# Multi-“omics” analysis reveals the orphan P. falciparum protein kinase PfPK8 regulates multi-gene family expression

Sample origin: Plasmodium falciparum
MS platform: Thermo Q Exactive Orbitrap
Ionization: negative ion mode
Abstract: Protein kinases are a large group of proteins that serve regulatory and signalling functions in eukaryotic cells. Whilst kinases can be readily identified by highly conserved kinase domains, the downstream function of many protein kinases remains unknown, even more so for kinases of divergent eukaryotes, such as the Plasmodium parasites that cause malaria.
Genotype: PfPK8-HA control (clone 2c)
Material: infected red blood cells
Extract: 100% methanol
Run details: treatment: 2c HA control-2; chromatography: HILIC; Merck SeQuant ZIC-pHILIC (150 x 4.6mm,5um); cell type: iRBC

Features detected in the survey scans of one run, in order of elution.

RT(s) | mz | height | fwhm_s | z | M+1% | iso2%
549 | 159.066 | 9.0e4 | 6 | - | - | -
550 | 173.093 | 1.3e5 | 21 | - | - | -
551 | 131.091 | 1.1e5 | 9 | - | - | -
553 | 128.041 | 4.9e4 | 15 | - | - | -
554 | 94.980 | 2.2e5 | 52 | - | - | -
554 | 112.977 | 1.7e5 | 34 | - | - | -
554 | 93.973 | 1.3e5 | 13 | - | - | -
556 | 328.045 | 1.2e5 | 11 | - | - | -
556 | 103.999 | 7.6e4 | 16 | - | - | -
557 | 219.175 | 9.0e4 | 8 | - | - | -
559 | 335.069 | 8.2e4 | 8 | - | - | -
560 | 251.070 | 1.2e5 | 7 | - | - | -
561 | 89.032 | 1.7e5 | 13 | - | - | -
561 | 253.131 | 9.3e4 | 10 | - | - | -
562 | 112.993 | 1.3e5 | 10 | - | - | -
563 | 237.137 | 3.3e5 | 16 | - | - | -
563 | 217.083 | 1.9e5 | 27 | - | - | -
565 | 171.103 | 1.4e5 | 8 | - | - | -
565 | 255.247 | 5.6e4 | 35 | - | - | -
565 | 495.249 | 4.9e4 | 10 | - | - | -
566 | 238.065 | 1.7e5 | 11 | - | - | -
566 | 654.285 | 5.4e4 | 11 | - | - | -
566 | 257.239 | 5.1e4 | 8 | - | - | -
570 | 475.263 | 1.8e5 | 7 | - | - | -
570 | 112.994 | 1.7e5 | 8 | - | - | -
570 | 143.035 | 5.7e4 | 7 | - | - | -
571 | 412.220 | 1.6e5 | 17 | - | - | -
572 | 1190.988 | 1.2e5 | 17 | - | - | -
573 | 251.079 | 1.4e5 | 5 | - | - | -
573 | 112.978 | 1.4e5 | 7 | - | - | -
573 | 185.082 | 5.5e4 | 13 | - | - | -
574 | 93.973 | 1.6e5 | 10 | - | - | -
574 | 241.217 | 1.2e5 | 4 | - | - | -
574 | 487.306 | 1.1e5 | 7 | - | - | -
574 | 98.967 | 5.7e4 | 6 | - | - | -
574 | 134.047 | 5.4e4 | 8 | - | - | -
574 | 173.045 | 5.3e4 | 14 | - | - | -
575 | 237.038 | 1.7e5 | 19 | - | - | -
575 | 103.999 | 6.0e4 | 20 | - | - | -
575 | 1192.490 | 5.8e4 | 17 | - | - | -
575 | 119.050 | 4.9e4 | 14 | - | - | -
576 | 332.147 | 8.6e4 | 9 | - | - | -
576 | 476.229 | 5.9e4 | 8 | - | - | -
578 | 237.188 | 1.6e5 | 19 | - | - | -
578 | 372.222 | 1.1e5 | 12 | - | - | -
579 | 237.145 | 3.4e5 | 12 | - | - | -
579 | 244.129 | 1.6e5 | 16 | - | - | -
580 | 475.164 | 2.9e5 | 22 | - | - | -
580 | 455.182 | 2.0e5 | 24 | - | - | -
581 | 238.115 | 2.6e5 | 7 | - | - | -
581 | 238.066 | 2.2e5 | 10 | - | - | -
581 | 185.106 | 1.9e5 | 34 | - | - | -
581 | 93.973 | 1.8e5 | 7 | - | - | -
582 | 479.187 | 7.4e4 | 13 | - | - | -
583 | 609.318 | 1.6e5 | 7 | - | - | -
583 | 128.043 | 5.6e4 | 9 | - | - | -
584 | 1189.987 | 2.2e5 | 6 | - | - | -
584 | 201.114 | 7.2e4 | 31 | - | - | -
585 | 341.182 | 3.5e5 | 24 | - | - | -
585 | 691.431 | 2.8e5 | 48 | - | - | -
585 | 475.118 | 2.3e5 | 15 | - | - | -
585 | 1191.488 | 2.2e5 | 31 | - | - | -
585 | 579.283 | 1.6e5 | 6 | - | - | -
585 | 239.061 | 1.5e5 | 7 | - | - | -
585 | 745.558 | 1.3e5 | 8 | - | - | -
586 | 155.010 | 4.7e5 | 23 | - | - | -
586 | 103.015 | 5.0e4 | 7 | - | - | -
586 | 301.088 | 2.3e5 | 11 | - | - | -
587 | 131.091 | 7.2e4 | 22 | - | - | -
590 | 259.129 | 1.6e5 | 14 | - | - | -
592 | 93.973 | 1.9e5 | 12 | - | - | -
592 | 94.980 | 1.6e5 | 12 | - | - | -
593 | 115.076 | 1.9e5 | 11 | - | - | -
593 | 482.164 | 1.8e5 | 7 | - | - | -
593 | 275.047 | 1.4e5 | 6 | - | - | -
593 | 128.031 | 1.3e5 | 9 | - | - | -
594 | 143.108 | 2.2e5 | 21 | - | - | -
594 | 317.126 | 1.9e5 | 14 | - | - | -
594 | 239.061 | 1.5e5 | 8 | - | - | -
594 | 101.024 | 6.3e4 | 17 | - | - | -
595 | 128.025 | 1.7e5 | 4 | - | - | -
596 | 311.169 | 1.1e5 | 9 | - | - | -
596 | 357.089 | 1.0e5 | 12 | - | - | -
596 | 370.234 | 5.5e4 | 7 | - | - | -
596 | 214.832 | 5.4e4 | 13 | - | - | -
598 | 93.973 | 1.7e5 | 7 | - | - | -
598 | 788.546 | 1.5e5 | 6 | - | - | -
598 | 745.558 | 1.2e5 | 11 | - | - | -
598 | 103.015 | 1.1e5 | 3 | - | - | -
599 | 247.093 | 4.6e5 | 24 | - | - | -
599 | 487.306 | 1.4e5 | 7 | - | - | -
599 | 135.945 | 6.2e4 | 9 | - | - | -
600 | 238.115 | 2.2e5 | 14 | - | - | -
600 | 279.234 | 1.3e5 | 21 | - | - | -
600 | 475.103 | 1.1e5 | 7 | - | - | -
601 | 486.196 | 1.4e5 | 16 | - | - | -
601 | 499.170 | 1.3e5 | 23 | - | - | -
602 | 495.251 | 5.1e4 | 10 | - | - | -
602 | 106.981 | 9.7e4 | 5 | - | - | -
602 | 417.189 | 6.5e4 | 17 | - | - | -
602 | 479.189 | 5.7e4 | 15 | - | - | -
602 | 91.022 | 4.9e4 | 23 | - | - | -
603 | 654.285 | 4.8e5 | 19 | 1 | 35 | -
603 | 112.994 | 1.3e5 | 14 | - | - | -
603 | 131.091 | 1.1e5 | 22 | - | - | -
604 | 475.261 | 2.1e5 | 11 | - | - | -
604 | 308.125 | 5.0e4 | 5 | - | - | -
605 | 100.986 | 7.0e4 | 18 | - | - | -
605 | 299.106 | 4.7e4 | 10 | - | - | -
606 | 135.041 | 1.4e5 | 11 | - | - | -
607 | 135.021 | 1.9e5 | 8 | - | - | -
607 | 112.978 | 1.5e5 | 4 | - | - | -
607 | 171.102 | 1.3e5 | 7 | - | - | -
607 | 515.329 | 6.8e4 | 14 | - | - | -
608 | 237.045 | 3.9e5 | 9 | - | - | -
608 | 152.018 | 5.2e4 | 14 | - | - | -
609 | 136.040 | 1.3e5 | 16 | - | - | -
609 | 157.013 | 1.1e5 | 5 | - | - | -
609 | 382.174 | 6.6e4 | 7 | - | - | -
609 | 548.234 | 5.3e4 | 9 | - | - | -
609 | 736.274 | 4.9e4 | 16 | - | - | -
610 | 125.900 | 3.2e5 | 61 | - | - | -
610 | 93.973 | 2.1e5 | 11 | - | - | -
610 | 136.029 | 1.5e5 | 7 | - | - | -
610 | 103.999 | 4.7e4 | 8 | - | - | -
611 | 241.217 | 1.1e5 | 12 | - | - | -
612 | 513.146 | 1.7e5 | 38 | - | - | -
612 | 364.820 | 1.6e5 | 11 | - | - | -
612 | 471.177 | 1.1e5 | 10 | - | - | -
613 | 744.555 | 1.8e5 | 13 | - | - | -
613 | 609.318 | 1.6e5 | 10 | - | - | -
613 | 788.546 | 1.0e5 | 8 | - | - | -
613 | 311.169 | 6.9e4 | 6 | - | - | -
614 | 623.333 | 2.0e5 | 16 | - | - | -
614 | 547.734 | 1.6e5 | 10 | - | - | -
614 | 169.098 | 1.3e5 | 14 | - | - | -
614 | 117.056 | 6.1e4 | 19 | - | - | -
614 | 119.050 | 4.9e4 | 16 | - | - | -
614 | 238.126 | 2.1e5 | 8 | - | - | -
614 | 112.977 | 1.6e5 | 6 | - | - | -
614 | 96.970 | 1.5e5 | 10 | - | - | -
616 | 221.081 | 1.7e5 | 6 | - | - | -
616 | 369.250 | 7.0e4 | 17 | - | - | -
617 | 165.075 | 4.2e5 | 17 | - | - | -
617 | 144.030 | 3.7e5 | 22 | - | - | -
617 | 93.973 | 1.9e5 | 7 | - | - | -
617 | 171.139 | 1.8e5 | 6 | - | - | -
618 | 91.040 | 1.5e5 | 6 | - | - | -
618 | 126.020 | 1.3e5 | 14 | - | - | -
618 | 954.389 | 7.7e4 | 22 | - | - | -
618 | 185.105 | 7.5e4 | 6 | - | - | -
620 | 237.038 | 2.3e5 | 8 | - | - | -
620 | 105.936 | 6.9e4 | 55 | - | - | -
622 | 112.994 | 1.8e5 | 8 | - | - | -
624 | 237.144 | 4.6e5 | 6 | - | - | -
624 | 123.902 | 4.4e5 | 78 | - | - | -
624 | 1190.987 | 1.0e5 | 8 | - | - | -
624 | 176.002 | 6.8e4 | 9 | - | - | -
624 | 237.181 | 1.8e5 | 16 | - | - | -
625 | 475.133 | 3.2e5 | 5 | - | - | -
626 | 93.973 | 3.5e5 | 8 | - | - | -
626 | 112.981 | 1.4e5 | 5 | - | - | -
626 | 118.799 | 9.9e4 | 18 | - | - | -
627 | 241.090 | 2.4e5 | 11 | - | - | -
627 | 441.167 | 2.3e5 | 5 | - | - | -
628 | 136.007 | 2.9e5 | 12 | - | - | -
629 | 1189.989 | 2.6e5 | 12 | - | - | -
629 | 106.981 | 1.0e5 | 26 | - | - | -
633 | 417.199 | 2.5e5 | 8 | - | - | -
633 | 112.982 | 1.5e5 | 4 | - | - | -
637 | 237.159 | 2.1e5 | 10 | - | - | -
637 | 473.208 | 1.7e5 | 14 | - | - | -
639 | 237.151 | 1.7e5 | 3 | - | - | -
643 | 269.249 | 7.4e4 | 6 | - | - | -
644 | 419.171 | 1.1e5 | 13 | - | - | -
644 | 185.105 | 1.0e5 | 13 | - | - | -
644 | 513.209 | 8.2e4 | 13 | - | - | -
644 | 692.431 | 7.4e4 | 8 | - | - | -
644 | 143.071 | 7.1e4 | 103 | - | - | -
644 | 239.140 | 5.2e4 | 17 | - | - | -
645 | 735.271 | 3.3e5 | 9 | 1 | 42 | 22
645 | 513.146 | 2.6e5 | 10 | 1 | 24 | 19
645 | 495.250 | 6.9e4 | 9 | - | - | -
645 | 463.260 | 5.5e4 | 7 | - | - | -
645 | 373.172 | 5.4e4 | 10 | - | - | -
646 | 497.227 | 2.9e5 | 11 | 1 | 29 | -
646 | 471.177 | 2.9e5 | 12 | - | - | -
646 | 623.333 | 2.0e5 | 13 | 1 | 36 | -
646 | 609.316 | 1.2e5 | 10 | 1 | 31 | -
646 | 395.124 | 8.9e4 | 7 | - | - | -
646 | 637.349 | 6.0e4 | 4 | - | - | -
646 | 973.363 | 5.3e4 | 7 | - | - | -
646 | 483.214 | 4.8e4 | 8 | - | - | -
646 | 277.071 | 4.7e4 | 6 | - | - | -
647 | 448.179 | 2.7e5 | 15 | 1 | 28 | 18
647 | 275.048 | 1.9e5 | 13 | - | - | -
647 | 113.036 | 1.4e5 | 16 | - | - | -
647 | 112.993 | 1.3e5 | 13 | - | - | -
647 | 335.069 | 9.0e4 | 9 | - | - | -
647 | 607.349 | 7.1e4 | 14 | - | - | -
647 | 352.064 | 6.5e4 | 14 | - | - | -
647 | 519.154 | 6.3e4 | 8 | - | - | -
647 | 101.736 | 5.6e4 | 11 | - | - | -
647 | 101.024 | 5.4e4 | 101 | - | - | -
647 | 479.254 | 4.9e4 | 9 | - | - | -
648 | 130.097 | 1.9e5 | 15 | - | - | -
648 | 743.271 | 1.2e5 | 8 | 1 | 48 | 14
648 | 658.265 | 1.1e5 | 8 | 1 | 33 | -
648 | 554.250 | 9.5e4 | 11 | 1 | 22 | -
648 | 711.307 | 6.0e4 | 7 | - | - | -
648 | 213.078 | 5.1e4 | 85 | - | - | -
648 | 319.037 | 5.0e4 | 9 | - | - | -
649 | 505.172 | 4.7e5 | 10 | 1 | 25 | 9
649 | 299.066 | 7.2e4 | 20 | - | - | -
649 | 512.203 | 6.1e4 | 9 | - | - | -
649 | 472.180 | 4.7e4 | 10 | - | - | -
650 | 917.600 | 1.8e5 | 16 | 1 | 36 | -
650 | 96.970 | 1.5e5 | 23 | - | - | -
650 | 717.530 | 5.5e4 | 90 | - | - | -
651 | 527.154 | 1.4e5 | 10 | 1 | 20 | -
651 | 642.253 | 7.9e4 | 13 | 1 | 54 | -
652 | 144.067 | 1.7e5 | 195 | - | - | -
652 | 112.977 | 1.5e5 | 9 | - | - | -
652 | 330.167 | 1.4e5 | 11 | - | - | -
652 | 420.164 | 1.5e5 | 14 | 1 | 26 | -
652 | 221.082 | 1.3e5 | 312 | - | - | -
652 | 274.104 | 8.5e4 | 13 | - | - | -
652 | 351.056 | 6.8e4 | 10 | - | - | -
652 | 535.156 | 6.3e4 | 6 | - | - | -
652 | 119.050 | 5.5e4 | 97 | - | - | -
652 | 281.112 | 5.3e4 | 13 | - | - | -
652 | 228.099 | 4.9e4 | 22 | - | - | -
653 | 316.152 | 4.2e5 | 14 | 1 | 15 | -
653 | 515.328 | 3.0e5 | 70 | - | - | -
653 | 289.055 | 1.5e5 | 10 | - | - | -
653 | 716.526 | 1.3e5 | 82 | - | - | -
653 | 369.251 | 1.1e5 | 79 | - | - | -
653 | 279.099 | 1.0e5 | 18 | - | - | -
653 | 679.503 | 9.0e4 | 80 | - | - | -
653 | 99.045 | 6.1e4 | 93 | - | - | -
653 | 91.022 | 5.6e4 | 98 | - | - | -
653 | 676.335 | 5.3e4 | 12 | - | - | -
653 | 367.224 | 5.2e4 | 5 | - | - | -
653 | 121.041 | 5.0e4 | 90 | - | - | -
653 | 364.163 | 4.9e4 | 13 | - | - | -
654 | 122.976 | 5.5e4 | 66 | - | - | -
654 | 478.161 | 5.4e4 | 11 | - | - | -
655 | 143.083 | 1.9e5 | 83 | - | - | -
655 | 190.583 | 1.6e5 | 16 | - | - | -
655 | 187.098 | 1.5e5 | 40 | - | - | -
657 | 404.156 | 3.0e5 | 14 | 1 | 19 | -
657 | 745.559 | 8.0e4 | 94 | - | - | -
657 | 173.082 | 6.7e4 | 43 | - | - | -
657 | 130.103 | 6.0e4 | 13 | - | - | -
658 | 438.236 | 3.6e5 | 18 | 1 | 24 | -
658 | 426.137 | 6.3e4 | 18 | - | - | -
658 | 382.120 | 4.8e4 | 10 | - | - | -
658 | 200.174 | 4.8e4 | 71 | - | - | -
659 | 214.145 | 5.4e4 | 103 | - | - | -
660 | 103.015 | 8.3e4 | 103 | - | - | -
660 | 420.130 | 6.4e4 | 13 | - | - | -
660 | 459.150 | 4.8e4 | 16 | - | - | -
661 | 437.168 | 4.4e5 | 17 | 1 | 23 | -
661 | 788.545 | 9.9e4 | 143 | - | - | -
662 | 159.078 | 2.1e5 | 15 | - | - | -
662 | 219.099 | 1.6e5 | 29 | - | - | -
662 | 219.175 | 7.7e4 | 116 | - | - | -
662 | 213.186 | 4.9e4 | 60 | - | - | -
663 | 469.205 | 5.1e4 | 13 | - | - | -
665 | 227.104 | 1.3e5 | 20 | - | - | -
665 | 396.188 | 6.4e4 | 18 | 1 | 27 | -
665 | 267.096 | 5.5e4 | 18 | - | - | -
667 | 245.114 | 4.5e5 | 19 | - | - | -
668 | 152.996 | 7.3e4 | 19 | - | - | -
669 | 570.243 | 6.0e4 | 14 | 1 | 25 | -
670 | 296.136 | 2.4e5 | 15 | - | - | -
671 | 144.976 | 1.0e5 | 82 | - | - | -
672 | 189.088 | 2.6e5 | 17 | 1 | 10 | -
672 | 354.129 | 1.3e5 | 19 | 1 | 18 | -
672 | 293.114 | 7.1e4 | 19 | - | - | -
673 | 784.150 | 2.5e5 | 15 | 1 | 36 | -
673 | 112.977 | 1.4e5 | 20 | - | - | -
673 | 165.570 | 1.2e5 | 13 | - | - | -
673 | 352.064 | 7.0e4 | 17 | - | - | -
673 | 130.102 | 5.1e4 | 6 | - | - | -
674 | 423.152 | 1.1e5 | 15 | - | - | -
674 | 130.075 | 1.1e5 | 8 | - | - | -
675 | 178.072 | 6.6e4 | 16 | - | - | -
677 | 242.078 | 8.5e4 | 14 | - | - | -
677 | 229.156 | 7.0e4 | 76 | - | - | -
677 | 467.324 | 6.3e4 | 16 | - | - | -
677 | 516.331 | 5.3e4 | 62 | - | - | -
678 | 241.156 | 2.2e5 | 80 | - | - | -
678 | 399.250 | 2.1e5 | 79 | 1 | 23 | -
678 | 213.161 | 1.7e5 | 84 | 1 | 15 | -
678 | 193.072 | 9.2e4 | 89 | - | - | -
678 | 105.936 | 7.9e4 | 78 | - | - | -
678 | 227.140 | 5.9e4 | 78 | - | - | -
678 | 214.833 | 4.7e4 | 24 | - | - | -
679 | 188.078 | 5.6e4 | 12 | - | - | -
679 | 120.046 | 5.2e4 | 78 | - | - | -
679 | 140.986 | 5.0e4 | 59 | - | - | -
681 | 513.210 | 2.5e5 | 17 | - | - | -
681 | 130.079 | 1.2e5 | 12 | - | - | -
681 | 302.136 | 4.9e4 | 27 | - | - | -
682 | 672.337 | 6.4e4 | 11 | - | - | -
684 | 207.075 | 1.5e5 | 16 | - | - | -
684 | 269.076 | 9.6e4 | 16 | - | - | -
684 | 215.126 | 6.0e4 | 18 | - | - | -
684 | 417.163 | 6.0e4 | 14 | - | - | -
684 | 281.076 | 5.0e4 | 21 | - | - | -
685 | 251.065 | 7.2e4 | 17 | - | - | -
685 | 469.205 | 5.3e4 | 17 | - | - | -
685 | 247.068 | 5.1e4 | 16 | - | - | -
685 | 637.430 | 5.0e4 | 16 | 1 | 51 | -
686 | 112.977 | 1.4e5 | 14 | - | - | -
686 | 423.186 | 5.4e4 | 11 | - | - | -
686 | 397.221 | 4.7e4 | 11 | - | - | -
687 | 396.181 | 5.1e4 | 14 | - | - | -
688 | 171.078 | 1.6e5 | 20 | - | - | -
688 | 112.994 | 1.5e5 | 29 | - | - | -
688 | 426.191 | 6.8e4 | 18 | - | - | -
689 | 260.089 | 3.4e5 | 16 | 1 | 10 | -
689 | 353.158 | 2.5e5 | 13 | 1 | 18 | -
689 | 226.165 | 1.1e5 | 86 | - | - | -
689 | 893.609 | 8.4e4 | 18 | 1 | 60 | -
689 | 653.331 | 8.3e4 | 20 | - | - | -
689 | 667.440 | 7.7e4 | 17 | 1 | 44 | -
692 | 185.105 | 5.6e4 | 40 | - | - | -
694 | 241.039 | 1.5e5 | 15 | 1 | 15 | -
694 | 414.171 | 1.4e5 | 16 | - | - | -
694 | 534.197 | 9.7e4 | 15 | 1 | 34 | -
694 | 105.019 | 7.1e4 | 25 | - | - | -
694 | 203.103 | 6.3e4 | 14 | - | - | -
695 | 444.210 | 1.3e5 | 17 | 1 | 26 | -
695 | 407.172 | 5.4e4 | 10 | - | - | -
696 | 177.041 | 2.0e5 | 34 | - | - | -
697 | 265.057 | 9.9e4 | 16 | - | - | -
697 | 429.155 | 8.8e4 | 11 | - | - | -
697 | 281.031 | 5.2e4 | 16 | - | - | -
698 | 112.994 | 1.5e5 | 23 | - | - | -
700 | 245.114 | 2.7e5 | 21 | 1 | 10 | -
700 | 135.945 | 6.2e4 | 96 | - | - | -
701 | 152.018 | 7.9e4 | 53 | - | - | -
701 | 389.168 | 7.2e4 | 18 | 1 | 23 | -
704 | 364.119 | 5.3e4 | 16 | - | - | -
704 | 138.942 | 4.8e4 | 70 | - | - | -
705 | 216.099 | 6.7e4 | 17 | - | - | -
705 | 473.311 | 6.0e4 | 64 | - | - | -
706 | 253.086 | 3.4e5 | 20 | 1 | 12 | -
706 | 204.913 | 6.0e4 | 31 | - | - | -
707 | 445.699 | 1.5e5 | 13 | 2 | 41 | -
707 | 112.994 | 1.3e5 | 21 | - | - | -
707 | 296.797 | 1.1e5 | 14 | 3 | 53 | -
707 | 206.047 | 9.5e4 | 73 | - | - | -
708 | 181.072 | 3.6e5 | 76 | 1 | 8 | -
708 | 892.406 | 2.1e5 | 13 | 1 | 45 | 14
708 | 617.355 | 6.1e4 | 43 | - | - | -
708 | 203.054 | 5.0e4 | 36 | - | - | -
709 | 188.939 | 5.7e4 | 30 | - | - | -
709 | 855.365 | 5.5e4 | 14 | - | - | -
711 | 233.066 | 1.1e5 | 19 | - | - | -
712 | 378.098 | 2.0e5 | 15 | 1 | 14 | -
712 | 116.960 | 1.4e5 | 83 | - | - | -
712 | 110.036 | 1.3e5 | 11 | - | - | -
712 | 173.082 | 1.0e5 | 17 | - | - | -
712 | 264.060 | 9.1e4 | 12 | - | - | -
712 | 243.062 | 7.5e4 | 13 | - | - | -
712 | 699.479 | 5.4e4 | 67 | - | - | -
712 | 140.978 | 4.8e4 | 66 | - | - | -
713 | 247.081 | 9.3e4 | 13 | - | - | -
713 | 246.109 | 8.3e4 | 16 | - | - | -
713 | 291.121 | 5.0e4 | 17 | - | - | -
714 | 100.986 | 2.7e5 | 82 | - | - | -
714 | 718.306 | 1.4e5 | 14 | 1 | 36 | -
714 | 122.968 | 9.2e4 | 69 | - | - | -
714 | 160.949 | 8.4e4 | 79 | - | - | -
714 | 250.037 | 5.8e4 | 70 | - | - | -
714 | 184.968 | 5.2e4 | 63 | - | - | -
715 | 287.052 | 4.3e5 | 14 | 1 | 12 | -
715 | 337.104 | 1.4e5 | 15 | 1 | 16 | -
716 | 168.050 | 6.9e4 | 79 | - | - | -
717 | 112.997 | 7.9e4 | 11 | - | - | -
718 | 96.970 | 4.5e5 | 11 | - | - | -
718 | 116.929 | 6.4e4 | 81 | - | - | -
719 | 121.030 | 3.0e5 | 114 | - | - | -
719 | 378.134 | 7.1e4 | 15 | 1 | 27 | -
719 | 273.097 | 4.8e4 | 11 | - | - | -
720 | 359.157 | 1.7e5 | 19 | 1 | 21 | -
722 | 145.062 | 2.3e5 | 17 | - | - | -
725 | 224.013 | 5.8e4 | 11 | - | - | -
726 | 403.556 | 1.1e5 | 13 | 2 | 33 | -
728 | 169.834 | 7.4e4 | 17 | - | - | -
728 | 252.119 | 5.9e4 | 15 | - | - | -
728 | 167.837 | 5.2e4 | 8 | - | - | -
728 | 118.952 | 5.0e4 | 12 | - | - | -
728 | 195.811 | 4.3e5 | 4 | - | - | -
728 | 199.805 | 2.7e5 | 4 | - | - | -
729 | 808.119 | 2.1e5 | 11 | 1 | 29 | -
729 | 254.698 | 5.8e4 | 10 | 3 | 49 | -
